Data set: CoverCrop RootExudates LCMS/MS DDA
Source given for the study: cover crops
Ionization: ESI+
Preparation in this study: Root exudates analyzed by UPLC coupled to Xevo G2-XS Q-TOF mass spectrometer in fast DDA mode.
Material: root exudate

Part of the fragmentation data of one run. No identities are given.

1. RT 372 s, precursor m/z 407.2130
[114.090,53] | [139.049,56] | [149.022,60] | [210.151,63] | [325.172,100] | [349.192,53] | [349.214,59] | [389.223,65] |
[389.243,55] | [390.230,88]

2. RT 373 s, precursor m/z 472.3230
[59.050,54] | [89.063,43] | [103.079,100] | [117.092,65] | [269.081,32] | [349.199,29] | [365.113,39] | [365.131,35] |
[454.296,30] | [472.324,50]

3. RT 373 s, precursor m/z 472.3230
[103.072,79] | [103.080,84] | [117.094,100] | [161.120,74] | [189.172,43] | [333.198,39] | [365.102,82] | [390.181,57] |
[400.152,42] | [431.209,44]

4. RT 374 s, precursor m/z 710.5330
[232.165,58] | [265.230,52] | [333.156,61] | [580.444,56] | [674.536,43] | [692.534,98] | [692.571,50] | [693.522,100] |
[693.566,58] | [694.225,58]

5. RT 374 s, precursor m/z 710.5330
[397.301,4] | [466.370,3] | [545.594,4] | [579.456,4] | [600.456,4] | [692.531,9] | [693.339,5] | [693.506,8] |
[693.552,8] | [710.543,100]

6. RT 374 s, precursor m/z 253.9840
[118.042,47] | [196.113,19] | [197.061,100] | [198.069,20] | [210.131,20] | [224.145,49] | [225.056,61] | [225.146,25] |
[226.061,30] | [239.166,34]

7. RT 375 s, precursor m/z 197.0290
[115.056,63] | [116.052,4] | [127.062,5] | [140.068,6] | [141.070,100] | [142.075,9] | [151.057,19] | [168.060,6] |
[169.066,64] | [179.054,5]

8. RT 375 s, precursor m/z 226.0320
[115.055,7] | [129.069,7] | [141.071,9] | [152.066,5] | [156.057,12] | [169.073,8] | [170.065,5] | [181.066,12] |
[197.062,100] | [198.068,17]

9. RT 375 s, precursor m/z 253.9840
[156.060,31] | [169.067,32] | [181.066,31] | [196.113,46] | [197.059,100] | [197.067,86] | [198.059,28] | [224.143,93] |
[225.058,64] | [225.152,41]

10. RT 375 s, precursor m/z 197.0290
[115.054,69] | [116.065,7] | [127.059,7] | [141.070,100] | [142.076,12] | [151.055,21] | [168.053,9] | [169.066,76] |
[170.073,7] | [179.051,10]

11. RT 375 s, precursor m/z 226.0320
[128.063,20] | [129.069,11] | [141.068,8] | [141.074,8] | [152.065,17] | [169.064,19] | [181.062,15] | [181.075,10] |
[197.059,100] | [198.071,11]

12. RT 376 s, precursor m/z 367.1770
[121.065,44] | [123.044,100] | [124.050,12] | [149.063,20] | [151.076,91] | [165.087,15] | [165.099,19] | [203.000,10] |
[321.177,10] | [350.224,11]

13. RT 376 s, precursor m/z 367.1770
[121.067,42] | [123.044,100] | [149.055,21] | [151.074,81] | [151.083,37] | [255.195,21] | [267.158,38] | [285.173,28] |
[293.138,20] | [326.170,26]

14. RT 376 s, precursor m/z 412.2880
[100.111,36] | [114.093,100] | [130.033,23] | [148.038,22] | [149.021,35] | [149.031,18] | [166.123,20] | [196.172,26] |
[210.151,18] | [266.216,28]

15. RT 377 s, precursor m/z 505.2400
[255.092,12] | [279.105,14] | [315.093,12] | [341.183,15] | [379.308,14] | [405.207,100] | [419.201,16] | [419.223,33] |
[443.329,17] | [487.198,15]

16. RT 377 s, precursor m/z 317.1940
[91.061,25] | [135.058,47] | [153.065,100] | [153.078,27] | [226.216,30] | [235.145,90] | [236.165,44] | [236.211,28] |
[273.234,25] | [276.220,28]

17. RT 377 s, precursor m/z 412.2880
[114.087,56] | [114.095,100] | [149.022,30] | [149.029,40] | [210.155,25] | [213.191,25] | [266.214,49] | [336.086,31] |
[378.306,27] | [379.301,28]

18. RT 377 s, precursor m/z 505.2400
[114.091,24] | [259.135,23] | [266.108,24] | [317.146,27] | [405.207,100] | [405.232,28] | [419.213,47] | [419.232,94] |
[423.197,23] | [456.769,30]

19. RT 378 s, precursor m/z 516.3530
[101.061,57] | [103.072,38] | [103.079,100] | [133.089,45] | [147.101,60] | [191.130,39] | [205.153,45] | [418.276,48] |
[497.228,61] | [497.732,45]

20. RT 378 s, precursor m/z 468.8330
[87.045,87] | [114.090,79] | [114.096,87] | [141.072,100] | [211.163,72] | [228.165,83] | [295.115,89] | [296.245,65] |
[296.744,69] | [388.151,70]

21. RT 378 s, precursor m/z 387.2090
[112.110,30] | [125.098,85] | [137.095,31] | [139.025,34] | [163.121,31] | [213.060,37] | [260.214,100] | [261.151,33] |
[266.249,31] | [370.183,34]

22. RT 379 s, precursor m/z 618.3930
[114.090,48] | [115.064,52] | [133.087,47] | [207.064,50] | [277.201,52] | [452.727,62] | [455.152,58] | [599.215,56] |
[601.214,52] | [601.282,100]

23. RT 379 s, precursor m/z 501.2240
[112.115,67] | [117.098,89] | [149.022,100] | [228.162,62] | [229.047,72] | [283.237,76] | [306.202,67] | [341.140,71] |
[404.729,92] | [425.237,68]

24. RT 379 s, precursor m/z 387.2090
[149.029,35] | [204.110,32] | [229.109,33] | [260.213,100] | [261.154,35] | [266.247,40] | [284.254,40] | [288.218,50] |
[346.173,28] | [346.205,33]

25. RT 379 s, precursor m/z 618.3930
[133.095,43] | [183.121,47] | [193.110,48] | [271.175,48] | [382.283,52] | [461.135,46] | [490.863,100] | [492.161,46] |
[499.182,54] | [567.285,53]

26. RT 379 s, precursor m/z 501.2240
[97.031,66] | [112.115,67] | [114.057,86] | [140.073,75] | [179.039,64] | [197.120,74] | [229.053,100] | [301.201,75] |
[380.209,67] | [469.313,65]

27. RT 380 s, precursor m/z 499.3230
[103.074,59] | [117.090,36] | [147.099,100] | [149.031,77] | [213.102,36] | [439.197,40] | [441.219,37] | [465.238,43] |
[482.218,39] | [499.316,44]

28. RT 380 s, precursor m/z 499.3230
[59.050,40] | [89.061,35] | [89.066,42] | [103.075,100] | [147.108,68] | [217.080,34] | [254.245,45] | [414.169,58] |
[441.169,47] | [499.319,41]

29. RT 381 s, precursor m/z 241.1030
[91.054,100] | [91.063,17] | [114.093,7] | [198.130,15] | [198.184,10] | [199.142,46] | [212.145,15] | [213.150,8] |
[226.168,14] | [227.172,11]

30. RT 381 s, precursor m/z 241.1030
[91.047,19] | [91.055,100] | [92.060,11] | [143.090,14] | [171.112,19] | [198.127,32] | [199.136,48] | [209.119,13] |
[212.154,19] | [213.154,20]
